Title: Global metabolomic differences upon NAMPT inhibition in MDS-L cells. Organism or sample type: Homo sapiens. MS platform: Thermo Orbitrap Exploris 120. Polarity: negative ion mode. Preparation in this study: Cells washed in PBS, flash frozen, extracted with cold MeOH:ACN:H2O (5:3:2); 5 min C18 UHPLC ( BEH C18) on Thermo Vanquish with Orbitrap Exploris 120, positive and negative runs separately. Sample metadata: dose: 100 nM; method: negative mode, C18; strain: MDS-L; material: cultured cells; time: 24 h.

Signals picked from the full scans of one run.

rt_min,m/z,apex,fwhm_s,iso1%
0.89,366.919,3.9e4,4,-
0.89,227.074,3.8e4,2,-
0.89,370.935,3.7e4,4,-
0.89,264.971,2.9e4,2,-
0.89,384.966,2.9e4,10,-
0.89,276.950,2.8e4,4,-
0.90,298.932,1.2e5,6,-
0.90,392.938,6.4e4,4,-
0.90,113.024,6.4e4,12,-
0.90,84.009,4.9e4,33,-
0.90,340.916,4.4e4,5,-
0.90,172.958,4.2e4,2,-
0.90,186.939,3.3e4,8,-
0.90,200.945,2.7e4,2,-
0.90,342.979,2.7e4,4,-
0.90,352.945,1.6e5,4,-
0.90,272.958,1.5e5,5,-
0.90,270.942,1.4e5,5,-
0.90,121.030,9.1e4,6,-
0.90,344.932,8.6e4,4,-
0.90,198.075,6.3e4,3,-
0.90,306.956,5.9e4,5,-
0.90,134.047,5.4e4,25,-
0.90,252.083,5.1e4,3,-
0.90,218.950,4.4e4,4,-
0.90,170.080,4.3e4,2,-
0.90,280.895,3.6e4,6,-
0.90,518.910,3.4e4,2,-
0.90,215.033,3.1e4,3,-
0.90,408.912,3.0e4,4,-
0.90,346.929,3.0e4,4,-
0.90,458.910,2.5e4,4,-
0.90,158.962,2.5e4,6,-
0.91,262.955,2.8e5,5,-
0.91,182.989,1.2e5,7,-
0.91,190.955,1.1e5,5,-
0.91,180.926,9.5e4,5,-
0.91,156.965,8.0e4,6,-
0.91,310.935,7.2e4,5,-
0.91,240.947,6.6e4,7,-
0.91,338.930,6.6e4,4,-
0.91,410.904,5.8e4,4,-
0.91,208.921,5.2e4,5,-
0.91,208.935,5.0e4,1,-
0.91,117.976,3.7e4,1,-
0.91,306.898,3.4e4,3,-
0.91,206.929,3.1e4,4,-
0.91,436.907,2.9e4,4,-
0.91,264.926,2.9e4,4,-
0.91,360.906,2.9e4,3,-
0.91,100.934,2.7e4,1,-
0.91,232.966,3.6e5,6,-
0.91,222.937,2.3e5,5,-
0.91,94.981,1.2e5,27,-
0.91,162.960,1.1e5,6,-
0.91,248.939,1.0e5,4,-
0.91,258.913,1.0e5,5,-
0.91,262.929,9.0e4,6,-
0.91,290.924,7.1e4,5,-
0.91,420.933,6.8e4,5,-
0.91,228.932,6.6e4,4,-
0.91,320.914,5.9e4,4,-
0.91,164.978,5.9e4,7,-
0.91,286.916,5.9e4,5,-
0.91,398.981,5.2e4,5,-
0.91,244.963,4.7e4,3,-
0.91,330.917,3.9e4,4,-
0.91,168.067,3.5e4,2,-
0.91,244.898,3.5e4,6,-
0.91,162.893,3.5e4,3,-
0.91,478.892,3.5e4,2,-
0.91,460.925,3.4e4,2,-
0.91,180.952,3.4e4,5,-
0.91,376.907,3.2e4,5,-
0.91,188.046,3.1e4,3,-
0.91,396.888,3.1e4,3,-
0.91,362.898,3.0e4,6,-
0.91,256.927,2.9e4,5,-
0.91,516.868,2.5e4,2,-
0.92,220.945,1.1e5,6,-
0.92,224.934,7.8e4,5,-
0.92,176.984,6.6e4,9,-
0.92,284.916,4.7e4,4,-
0.92,220.914,3.1e4,5,-
0.92,402.891,3.0e4,4,-
0.92,378.922,3.0e4,3,-
0.92,244.906,2.7e4,5,-
0.92,158.944,2.6e4,5,-
0.92,278.903,2.6e4,5,-
0.92,354.904,2.6e4,2,-
0.92,227.015,2.5e4,3,-
0.92,178.934,2.5e4,4,-
0.92,328.901,5.8e4,4,-
0.92,288.932,3.8e4,5,-
0.92,160.936,3.7e4,2,-
0.92,182.923,3.3e4,4,-
0.92,248.914,2.5e4,5,-
0.92,188.939,3.8e4,5,-
0.92,260.910,3.3e4,6,-
0.93,78.959,3.3e5,22,-
0.93,71.014,5.7e4,4,-
0.93,74.962,1.5e5,10,-
0.93,317.977,1.5e5,36,-
0.93,100.986,1.4e5,9,-
0.93,94.925,1.4e5,4,-
0.93,275.966,2.9e4,6,-
0.93,282.893,2.7e4,7,-
0.94,118.952,7.9e4,11,-
0.94,238.910,6.2e4,6,-
0.94,234.869,2.6e4,9,-
0.95,156.925,5.1e4,8,-
0.95,194.947,3.4e4,15,-
0.95,132.946,3.1e4,11,-
0.95,198.892,2.7e4,5,-
0.96,216.928,7.0e4,13,-
0.96,76.959,5.2e4,8,-
0.96,236.931,2.9e4,5,-
0.96,211.988,2.6e4,9,-
0.96,136.962,5.8e4,9,-
0.97,154.928,1.2e5,11,-
0.97,96.922,3.1e4,16,-
0.98,112.986,1.9e5,1,-
0.98,121.030,8.8e4,2,-
0.98,94.925,1.6e5,14,-
0.98,129.056,1.3e5,7,-
0.98,198.918,3.1e4,9,-
0.99,193.963,6.3e4,7,-
1.00,177.968,1.2e5,6,-
1.00,121.030,8.4e4,5,-
1.00,98.967,2.9e4,15,-
1.00,112.986,1.8e5,3,-
1.01,136.892,1.5e5,15,-
1.01,135.895,5.7e4,14,-
1.01,209.046,4.6e4,2,-
1.01,176.936,3.0e4,19,-
1.01,129.056,1.7e5,5,-
1.01,118.970,1.1e5,14,-
1.01,195.906,4.4e4,14,-
1.01,115.051,1.0e5,13,-
1.02,92.928,2.4e5,17,-
1.02,113.036,7.6e4,22,-
1.03,68.014,1.8e5,54,-
1.03,96.960,9.8e4,10,-
1.03,95.025,7.0e4,62,-
1.03,96.009,4.6e4,55,-
1.03,307.112,1.3e5,3,15
1.03,86.025,1.1e5,12,-
1.05,97.041,1.2e5,19,-
1.05,109.041,9.5e4,10,-
1.05,125.036,3.7e4,22,-
1.05,94.030,3.5e4,14,-
1.06,112.986,1.6e5,2,-
1.06,194.906,2.6e5,15,-
1.06,176.984,4.0e4,11,-
1.06,178.051,2.8e4,4,-
1.07,113.024,6.0e4,2,-
1.07,136.052,3.0e4,19,-
1.07,115.051,1.2e5,3,-
1.08,132.900,2.5e4,10,-
1.08,121.030,8.6e4,2,-
1.08,283.029,2.7e4,13,-
1.09,211.929,6.1e4,47,-
1.09,174.947,4.7e4,36,-
1.10,91.030,4.4e4,42,-
1.10,107.025,2.8e4,5,-
1.10,112.986,1.4e5,6,-
1.11,117.929,1.1e5,15,-
1.11,82.030,4.4e4,51,-
1.11,201.026,2.3e5,15,17
1.11,164.072,1.9e5,16,-
1.12,187.010,7.2e4,14,-
1.12,147.959,1.3e5,9,-
1.12,127.040,3.3e4,4,-
1.13,96.960,1.1e5,8,-
1.13,210.931,6.0e4,34,-
1.14,86.025,1.3e5,6,-
1.14,109.041,8.8e4,5,-
1.14,94.030,3.2e4,4,-
1.14,176.950,4.5e4,6,-
1.15,118.016,3.4e4,27,-
1.15,86.025,1.2e5,2,-
1.15,214.906,2.9e4,18,-
1.16,284.991,3.5e4,14,-
1.16,212.910,6.7e4,30,-
1.16,178.966,3.0e4,9,-
1.17,97.041,1.0e5,3,-
1.17,124.040,6.7e4,3,-
1.17,127.040,2.8e4,1,-
1.19,235.979,9.7e4,49,-
1.19,87.045,6.7e4,36,-
1.20,92.928,1.4e5,10,-
1.20,94.925,1.1e5,8,-
1.20,121.030,8.2e4,4,-
1.20,299.006,6.4e4,17,-
1.20,94.030,3.2e4,9,-
1.21,112.986,1.2e5,6,-
1.21,176.950,5.3e4,12,-
1.21,96.960,1.1e5,2,-
1.22,97.041,1.0e5,3,-
1.22,155.002,1.2e5,24,-
1.22,127.040,3.3e4,2,-
1.22,254.959,2.8e4,11,-
1.23,202.987,2.6e5,30,6
1.23,124.040,7.4e4,8,-
1.23,174.992,1.1e5,25,-
1.23,193.963,6.8e4,38,-
1.24,213.908,7.3e4,35,-
1.24,218.006,5.8e4,22,-
1.24,192.965,5.2e4,38,-
1.24,96.960,1.3e5,4,-
1.25,93.021,1.1e5,22,-
1.25,127.040,3.4e4,2,-
1.26,121.030,9.5e4,6,-
1.26,188.972,4.2e4,24,-
1.27,97.041,1.1e5,3,-
1.27,127.040,3.2e4,2,-
1.28,98.025,3.8e5,62,-
1.28,126.905,8.0e4,24,-
1.29,74.025,2.4e5,65,-
1.29,97.041,1.1e5,1,-
1.29,160.977,3.6e4,20,-
1.29,112.986,1.1e5,8,-
1.30,174.955,1.3e5,16,-
1.30,115.051,1.6e5,47,-
1.31,126.905,7.2e4,2,-
1.32,114.020,6.4e4,63,-
1.33,96.960,1.1e5,4,-
1.33,160.893,2.5e4,39,-
1.34,97.041,1.0e5,3,-
1.34,121.030,8.5e4,3,-
1.35,132.924,3.1e4,41,-
1.37,102.020,4.1e4,44,-
1.38,118.016,2.8e4,3,-
1.38,121.030,9.3e4,2,-
1.38,72.009,9.1e4,47,-
1.38,109.041,7.1e4,5,-
1.38,94.030,3.0e4,7,-
1.38,176.984,2.5e4,17,-
1.38,85.004,9.6e4,27,-
1.38,113.036,8.6e4,9,-
1.39,97.041,1.0e5,6,-
1.40,312.823,1.4e5,55,-
1.40,176.950,5.6e4,9,-
1.40,92.025,5.5e4,48,-
1.40,369.925,2.7e4,40,-
1.42,174.955,1.3e5,9,-
1.42,127.040,3.2e4,6,-
1.43,69.009,7.9e4,49,-
1.43,96.960,1.1e5,7,-
1.44,112.986,1.1e5,6,-
1.44,271.940,7.9e4,43,-
1.45,113.036,8.5e4,10,-
1.45,124.040,7.5e4,3,-
1.46,118.016,2.9e4,7,-
1.46,97.041,1.2e5,1,-
1.46,85.004,9.7e4,19,-
1.47,94.981,1.1e5,12,-
1.47,96.960,1.0e5,3,-
1.47,116.035,6.7e4,46,-
1.47,121.030,9.4e4,6,-
1.47,109.041,7.0e4,2,-
1.47,162.056,3.0e4,32,-
1.47,97.041,1.1e5,2,-
1.48,93.021,1.0e5,4,-
1.48,73.041,2.6e4,48,-
1.49,87.045,6.0e4,6,-
1.50,121.030,8.2e4,1,-
1.50,124.040,7.4e4,4,-
1.51,172.958,2.7e4,35,-
1.52,112.986,9.9e4,2,-
1.53,94.981,1.0e5,11,-
1.53,121.030,8.8e4,2,-
1.53,94.030,3.1e4,6,-
1.53,99.020,7.6e4,62,-
1.53,88.004,3.0e4,52,-
1.54,174.955,1.2e5,3,-
1.54,117.019,7.7e4,45,-
1.54,103.004,4.2e4,29,-
1.55,86.025,1.3e5,28,-
1.55,78.959,9.9e4,10,-
1.55,96.960,9.7e4,14,-
1.55,109.041,6.6e4,4,-
1.55,94.030,3.1e4,2,-
1.55,121.030,9.7e4,2,-
1.55,118.016,3.4e4,5,-
1.57,97.041,1.1e5,7,-
1.57,121.030,9.1e4,2,-
1.59,94.925,8.1e4,24,-
1.60,113.036,8.2e4,2,-
1.60,109.041,6.3e4,5,-
1.60,163.840,2.9e4,7,-
1.60,218.958,3.6e4,44,-
1.60,178.966,2.8e4,24,-
1.61,92.928,1.3e5,19,-
1.61,121.030,9.6e4,3,-
1.61,115.040,8.4e4,18,-
1.62,124.040,7.4e4,3,10
1.63,257.925,3.0e4,35,-
1.64,176.950,5.4e4,9,-
1.65,87.045,6.5e4,7,-
1.68,86.025,1.2e5,10,-
1.68,162.056,2.9e4,4,-
1.68,217.960,3.0e4,42,-
1.68,178.966,2.8e4,9,-
1.69,97.041,1.0e5,10,-
1.69,113.036,9.5e4,12,-
1.69,226.083,2.8e4,2,-
1.71,72.009,8.1e4,7,-
1.71,282.084,5.1e4,1,-
1.71,111.020,4.3e4,50,-
1.71,398.982,2.8e4,6,-
1.72,266.089,2.1e5,1,-
1.72,245.103,1.0e5,1,-
1.72,84.991,7.6e4,12,-
1.72,109.041,7.2e4,5,-
1.72,199.007,4.7e4,1,-
1.72,96.020,2.7e4,53,-
1.72,316.979,1.1e5,10,-
1.72,182.046,3.0e4,1,-
1.73,303.961,9.0e4,11,-
1.73,176.970,6.9e4,46,-
1.73,385.964,3.7e4,5,-
1.73,384.966,3.5e4,8,-
1.73,143.991,2.8e4,9,-
1.73,134.047,2.1e5,2,-
1.73,174.955,1.4e5,18,-
1.73,305.023,5.3e4,5,-
1.73,207.942,3.3e4,15,-
1.73,136.040,3.0e4,4,-
1.74,326.111,1.1e5,1,-
1.74,302.066,9.6e4,1,-
1.74,229.108,8.3e4,2,-
1.74,302.963,8.0e4,10,-
1.74,318.974,5.8e4,8,-
1.74,312.095,5.2e4,1,-
1.74,125.036,4.0e4,8,-
1.74,186.114,3.8e4,1,-
1.74,370.950,2.6e4,6,-
1.74,277.060,2.9e5,1,-
1.74,247.119,1.4e5,1,-
1.74,301.104,1.3e5,1,-
1.74,287.089,1.1e5,1,-
1.74,238.969,1.0e5,51,-
1.74,279.057,9.4e4,1,-
1.74,137.024,3.9e4,1,-
1.74,163.953,3.6e4,22,-
1.74,304.959,3.1e4,8,-
1.74,145.087,2.8e4,2,-
1.74,163.025,2.7e4,1,-
1.74,310.116,2.3e5,1,-
1.74,286.071,8.6e4,1,-
1.74,296.100,8.5e4,1,-
1.74,165.019,3.6e4,2,-
1.75,273.098,1.2e5,2,-
1.75,375.166,9.4e4,1,-
1.75,179.035,4.8e4,2,-
1.75,163.040,4.1e4,2,-
1.75,124.052,3.1e4,12,-
1.75,285.098,2.9e4,3,-
1.75,85.030,2.1e5,1,-
1.75,106.041,1.4e5,4,-
1.75,135.045,9.1e4,3,-
1.75,109.041,8.2e4,4,-
1.75,151.043,8.0e4,2,-
1.75,271.070,3.4e4,1,-
1.76,101.061,7.6e4,66,-
1.76,112.040,3.2e4,54,-
1.76,177.968,3.1e5,50,-
1.76,220.960,1.9e5,45,-
1.76,183.103,1.4e5,4,-
1.76,185.028,5.1e4,1,-
1.76,177.041,4.0e4,2,-
1.76,238.913,2.8e4,9,-
1.77,389.182,1.5e5,1,-
1.77,222.956,8.3e4,45,-
1.77,122.025,7.8e4,57,-
1.77,151.040,5.3e4,2,-
1.77,151.076,5.3e4,1,-
1.77,200.129,4.3e4,1,-
1.77,240.968,3.1e4,14,-
1.77,237.971,2.9e4,45,-
1.77,311.114,2.9e4,3,-
1.77,289.945,3.6e4,6,-
1.77,160.939,2.8e4,15,-
1.77,143.108,2.6e4,44,-
1.78,221.958,2.8e5,49,-
1.78,207.012,1.3e5,1,-
1.78,187.007,9.2e4,1,-
1.78,231.124,8.6e4,2,-
1.78,182.010,7.4e4,1,-
1.78,256.155,6.5e4,1,-
1.78,171.048,5.7e4,3,-
1.78,237.975,4.8e4,46,-
1.78,116.072,2.6e4,53,-
1.78,367.140,2.6e4,2,-
1.78,309.134,2.6e4,1,-
1.78,287.150,2.0e5,2,-
1.78,236.977,1.2e5,49,-
1.78,217.108,9.2e4,4,-
1.78,183.005,7.4e4,1,-
